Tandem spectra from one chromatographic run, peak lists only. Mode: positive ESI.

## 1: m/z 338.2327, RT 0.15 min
strong (>30%): 59.0625
medium (5-30%): 60.0650 60.0824 149.0223 255.1426 256.9648 279.1608 280.0945 296.9539
weak (<5%): 84.0815 88.1112 98.9739 158.9969 195.0782 205.0842 209.1235 211.1049 214.9522 216.9409 233.1488 237.0833 237.1171 254.1504 254.1811 279.0798 279.0999 279.1343 280.1074 280.1726 280.1915 296.1625 296.1977 303.1770 303.2310 319.9096 321.1579

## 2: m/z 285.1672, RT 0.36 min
strong (>30%): 120.9646 202.9666 285.1640
medium (5-30%): 203.0624
weak (<5%): 59.0615 104.9913 135.0001 142.0830 153.0388 155.0286 186.9924 201.1224 203.0271 203.9721 225.0483 225.1147 229.1023 267.1148 267.1576 267.1854

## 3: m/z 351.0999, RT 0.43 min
strong (>30%): 351.1017
medium (5-30%): 186.9950 268.9991 334.2140
weak (<5%): 59.0631 104.9924 120.0796 149.0973 165.0850 237.1719 238.1216 251.1392 253.0818 260.1317 268.1559 269.0459 269.0807 269.1080 269.1240 269.1371 278.1788 291.0534 291.1039 291.1243 291.1497 292.1938 302.1297 315.1819 315.1981 316.2063 333.1641 333.2059 334.1571 334.3081

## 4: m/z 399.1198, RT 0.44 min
strong (>30%): 317.1145
medium (5-30%): 346.2466
weak (<5%): 59.0628 120.9668 129.0509 136.9379 144.9281 199.0723 216.1496 255.2043 269.0707 269.1367 295.1570 297.1444 299.1675 300.9493 301.0953 301.1238 301.1448 301.1625 302.2225 310.2258 311.1410 316.9160 316.9500 317.0464 317.2039 328.2314 331.2172 338.9641 339.1500 364.2570 367.1870 381.2027 381.3094

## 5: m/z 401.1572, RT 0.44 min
strong (>30%): 59.0624 123.0573 312.2963 319.1195
medium (5-30%): 88.1123 89.1134 102.1243 123.0879 123.1153 139.0112 164.9218 164.9907 180.0648 195.0826 258.0283 271.1040 272.1797 287.0903 296.9494 301.1528 302.9472 303.1683 318.1185 319.1786 327.1155 329.2499 330.2546 341.1049 365.1888 383.2875 384.1833 384.2151 384.2434 384.2719 392.7429

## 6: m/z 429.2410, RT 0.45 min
strong (>30%): 59.0622 232.0881 265.1367 271.1294 273.0975 301.1340 325.1428 327.1485 339.1500 340.2152 342.2104 342.2319 347.1460 347.2626 368.9571 376.2367 383.3293 384.9943 394.2226 411.1346 412.1855
medium (5-30%): 102.1250 221.0228 239.0864 325.1078 325.1898 347.0032 347.1281 347.1572 411.2319

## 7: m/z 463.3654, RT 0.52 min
strong (>30%): 88.1127 463.3643
medium (5-30%): 376.2610

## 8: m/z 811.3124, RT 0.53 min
strong (>30%): 425.1368
medium (5-30%): 434.3141 435.3179 436.3224 811.3115
weak (<5%): 376.2604 751.5190

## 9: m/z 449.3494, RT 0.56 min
strong (>30%): 449.3485
medium (5-30%): 74.0983 376.2609
weak (<5%): 302.1879 307.1515

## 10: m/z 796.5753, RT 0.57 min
strong (>30%): 376.2593 409.1627 410.1647 421.3183
medium (5-30%): 796.5726
weak (<5%): 382.2687 398.2404

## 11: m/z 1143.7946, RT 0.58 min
strong (>30%): 376.2602 393.2869 751.5118 768.5378
medium (5-30%): 1143.7948
weak (<5%): 769.5372

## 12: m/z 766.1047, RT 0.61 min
strong (>30%): 376.2563 393.2905 437.1877 749.5002
medium (5-30%): 377.2647 387.1801 390.2634 390.2899 391.2595 391.2799 391.3161 398.2419 398.2659 404.2157 409.1598 410.1511 410.1711 415.2103 438.1898 438.2067 453.1732 454.1835 579.5042 580.5383 651.5492 703.8497 706.1527
weak (<5%): 351.2932 374.2617 377.2453 398.2213 453.1599 581.5343 581.5582 651.5090 704.0633

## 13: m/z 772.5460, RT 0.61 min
strong (>30%): 377.2619 378.2652 379.2682 394.2918 395.2914 396.2956 398.2400 772.5505
medium (5-30%): 376.2609 380.2700 393.2866 397.2964 755.5250 755.5598
weak (<5%): 303.1824 304.2020 382.2690 396.9768 397.2394 410.1640 414.2172 415.2548 459.2805 584.8647 754.5021 771.0255

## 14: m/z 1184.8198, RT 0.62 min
strong (>30%): 434.3133 809.5677
medium (5-30%): 1184.8136

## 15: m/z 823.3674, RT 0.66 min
strong (>30%): 437.1913 823.3665
medium (5-30%): 409.1620 448.3292
weak (<5%): 376.2642 434.3131

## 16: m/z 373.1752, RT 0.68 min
strong (>30%): 59.0626 373.1750
medium (5-30%): 338.2716
weak (<5%): 88.1140 109.1060 122.1079 230.2434 237.1520 245.2259 263.2299 271.9414 271.9559 291.1866 306.1884 324.2172 338.2451 355.2915 356.1117 356.2412

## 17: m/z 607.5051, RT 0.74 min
strong (>30%): 230.2484 231.2513 607.5041
medium (5-30%): 232.2543
weak (<5%): 329.1607 337.1102 377.2581

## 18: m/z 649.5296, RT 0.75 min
strong (>30%): 274.2751 632.4056 649.5231
medium (5-30%): 212.2374 230.2487 337.1066 467.3253
weak (<5%): 200.1030 231.2500 258.2207 268.2290 277.1178 294.1464 339.2609 339.2746 348.1649 356.2934 365.3215 371.1844 399.2416 587.9982 614.3632 614.3961 631.4458 631.7757

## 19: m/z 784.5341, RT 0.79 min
strong (>30%): 376.2596 392.2544 393.2866 784.5299
medium (5-30%): 767.5098
weak (<5%): 230.2485 308.1992 374.2451 398.2404 409.2787 438.1989 599.4810 599.5134

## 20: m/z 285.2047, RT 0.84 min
strong (>30%): 240.2338 267.1972 267.2268
medium (5-30%): 57.0730 81.0680 85.0668 88.1097 95.0896 109.0990 129.0720 133.1024 142.0888 145.1030 149.0272 151.1471 155.0296 155.0836 157.1044 165.0012 179.1149 181.0094 183.0989 183.9584 184.0962 197.1387 201.1195 201.1344 224.9858 225.1403 229.0994 231.2068 235.1705 243.1304 249.2124 253.1810 268.1935

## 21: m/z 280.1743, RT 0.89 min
strong (>30%): 149.0231 150.0264
medium (5-30%): 205.0850 206.0884
weak (<5%): 93.0333 121.0287 122.0314

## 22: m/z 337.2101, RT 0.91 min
strong (>30%): 59.0629
weak (<5%): 201.0485 209.1513 216.9500 254.1089 254.1469 277.1765 279.0890 279.0997 302.1700 302.2290 319.1867 319.2588 320.2809

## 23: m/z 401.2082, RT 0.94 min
strong (>30%): 59.0626 401.2071
medium (5-30%): 88.1128 89.1150 239.1340 296.9490
weak (<5%): 149.0178 177.1615 225.1214 229.0327 236.9346 240.1331 267.2179 296.9623 300.1441 301.1377 341.0898 341.1826 359.2050 365.3232 383.3229

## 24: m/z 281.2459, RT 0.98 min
strong (>30%): 149.0225 150.0258 151.0274
medium (5-30%): 122.0325 123.0335 205.0867 206.0867 207.0912 263.2318 281.2480
weak (<5%): 55.0604 57.0728 65.0409 67.0540 81.0722 84.0803 93.0358 93.0690 95.0862 98.9731 99.0792 100.9722 109.1009 121.0275 135.1232 158.9934 161.1294 175.1515 193.1639 219.2446 221.0234 239.1449 245.2241 253.2527 263.1783 263.1952

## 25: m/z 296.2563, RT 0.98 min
strong (>30%): 149.0226 296.2561
medium (5-30%): 205.0855 279.1577
weak (<5%): 121.0281

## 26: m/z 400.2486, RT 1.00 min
strong (>30%): 88.1129 400.2447
medium (5-30%): 239.1335 299.1645
weak (<5%): 88.0783 102.1271 135.1187 189.1596 223.1352 267.2236 300.1721 311.2935 318.2291 323.2722 333.2395 337.1949 339.9985 347.3006 351.2338 351.2510 351.2630 365.2910 365.3126 382.2953 383.2757

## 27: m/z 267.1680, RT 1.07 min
strong (>30%): 98.9845
medium (5-30%): 155.0461 211.1096
weak (<5%): 80.9740 141.0954 149.0228 184.1447 184.1777 249.1872 250.1835

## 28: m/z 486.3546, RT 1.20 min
strong (>30%): 88.1123 486.3566
medium (5-30%): 399.2524
weak (<5%): 59.0619 161.1211 219.1026 299.1591 314.2714 314.2905 366.1278 401.3024 419.3180 433.3594 437.3041 451.2990 451.3433 451.3615 468.2828 469.2148 469.2733 469.3538 469.3856 484.8031

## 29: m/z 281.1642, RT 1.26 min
strong (>30%): 149.0229 150.0255 151.0279
medium (5-30%): 206.0876 207.0922 281.1663
weak (<5%): 65.0422 84.0801 93.0329 119.0832 121.0267 122.0311 123.0347 127.0844 180.0835 196.1438 205.0835 221.0179 239.1516 263.2103 264.1972 264.2339

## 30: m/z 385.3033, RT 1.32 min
strong (>30%): 59.0624 303.1493 332.2653 367.2463 367.2833 368.2852
medium (5-30%): 84.0827 88.1106 129.1049 147.1120 227.1705 265.2256 293.2009 311.2072 322.2858 335.2629 350.2664 350.2848 367.3315 368.3994 369.1231
weak (<5%): 88.1167 101.1115 123.1132 267.1703 324.9798 325.2215

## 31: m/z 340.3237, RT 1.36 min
strong (>30%): 281.2498 340.3215
weak (<5%): 59.0604 69.0707 81.0733 83.0900 88.1128 93.0674 95.0858 98.9744 107.0844 113.0709 121.0979 135.1111 135.1198 149.1329 153.0872 155.1038 196.0978 199.1613 199.1748 203.1811 213.1175 213.1835 229.0466 239.1580 269.2197 280.2166 305.2490 322.1746 322.2924 323.1930 323.2625 323.2792

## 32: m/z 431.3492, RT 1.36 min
strong (>30%): 59.0631 247.1669 289.2051 289.2180 396.2958 413.3130 414.2795 414.3025
medium (5-30%): 88.1089 89.1159 102.1237 153.0706 184.0743 219.1682 251.1302 255.9847 273.1827 364.2935 371.2578 382.2639 385.3346 395.3200 411.1670 413.2159
weak (<5%): 183.1353

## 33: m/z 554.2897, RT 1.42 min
strong (>30%): 413.2706 496.3402 554.2902
medium (5-30%): 184.0734
weak (<5%): 59.0621 145.1050 279.1555 354.2776 478.3424 495.2337 537.3078 537.4276 552.5396

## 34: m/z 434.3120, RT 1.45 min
strong (>30%): 434.3144
medium (5-30%): 59.0626 417.2931 417.3299
weak (<5%): 69.0723 88.1147 109.1103 111.0414 111.0796 156.1168 175.1459 292.2288 302.1828 317.2668 321.2266 333.1935 333.2073 335.2071 346.2849 349.1826 349.2354 353.2255 363.3036 374.1310 374.3068 376.2604 382.3344 393.1546 399.2813 399.3128 399.3398 400.3212 416.2075 416.3140 417.2202 417.2382

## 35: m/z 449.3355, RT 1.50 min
strong (>30%): 449.3408
medium (5-30%): 59.0637 268.1698 308.2898 328.1842 369.3003 389.1738 396.2928 414.3127
weak (<5%): 74.0985 88.1130 107.0875 135.1146 171.1467 176.1151 191.1675 206.1243 256.1862 267.1593 269.1612 291.2281 329.1893 414.2774 415.3274 432.3212

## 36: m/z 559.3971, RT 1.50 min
strong (>30%): 559.4044
medium (5-30%): 59.0620 281.2978 301.1376
weak (<5%): 59.0708 71.0615 88.1136 114.0612 247.1152 439.1978 499.1983 499.2614 501.2596 524.3716 524.4023 542.3807 542.9396

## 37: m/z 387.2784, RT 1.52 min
strong (>30%): 267.1617
medium (5-30%): 59.0622 173.1288 215.1347 301.1389 327.0756 327.1850 328.0856 329.3190 338.2812 346.1806 369.2729 369.3059 370.1326
weak (<5%): 81.0711 88.1100 111.1173 128.0675 156.0667 284.2835 285.1671 320.2764 324.2544 326.3150 327.1008 327.2208 328.1890 351.2635 352.3251 369.2431 370.1880 370.2085 370.2955 370.3070 370.3403

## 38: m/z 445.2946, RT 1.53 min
strong (>30%): 301.2144
medium (5-30%): 59.0622 88.1116 205.1984 231.1419 267.1613 319.2264 338.9732 365.3358 367.1671 427.2397
weak (<5%): 84.0797 95.0859 133.1026 149.1240 149.1375 187.1503 197.1232 233.1580 255.1524 259.1733 325.1076 327.1697 346.2476 350.2868 384.9139 385.2754 400.2395 410.3392 427.3652 428.2716

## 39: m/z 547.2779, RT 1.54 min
strong (>30%): 547.2837
medium (5-30%): 59.0626 184.0717 185.0781 248.2109 487.2646 488.2843 529.2904 530.1948 530.3801
weak (<5%): 104.1064 133.0858 146.9825 148.9829 165.0917 177.1111 222.1478 269.2096 292.2349 383.1327 383.1578 488.2496 499.3539 512.3705 529.3326 529.3635 530.3007 530.3541 530.4048 530.4291

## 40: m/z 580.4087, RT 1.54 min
strong (>30%): 522.3556
medium (5-30%): 184.0727 580.4010
weak (<5%): 301.1417 302.1464 504.3457

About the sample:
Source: Mus musculus
Study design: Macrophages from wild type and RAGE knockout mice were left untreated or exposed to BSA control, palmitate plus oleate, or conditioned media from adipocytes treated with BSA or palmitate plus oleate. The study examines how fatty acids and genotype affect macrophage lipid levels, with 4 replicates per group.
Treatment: palmitate + oleate
Material: macrophages
Method: QTOF positive mode
Genotype: RAGE knockout
Dataset: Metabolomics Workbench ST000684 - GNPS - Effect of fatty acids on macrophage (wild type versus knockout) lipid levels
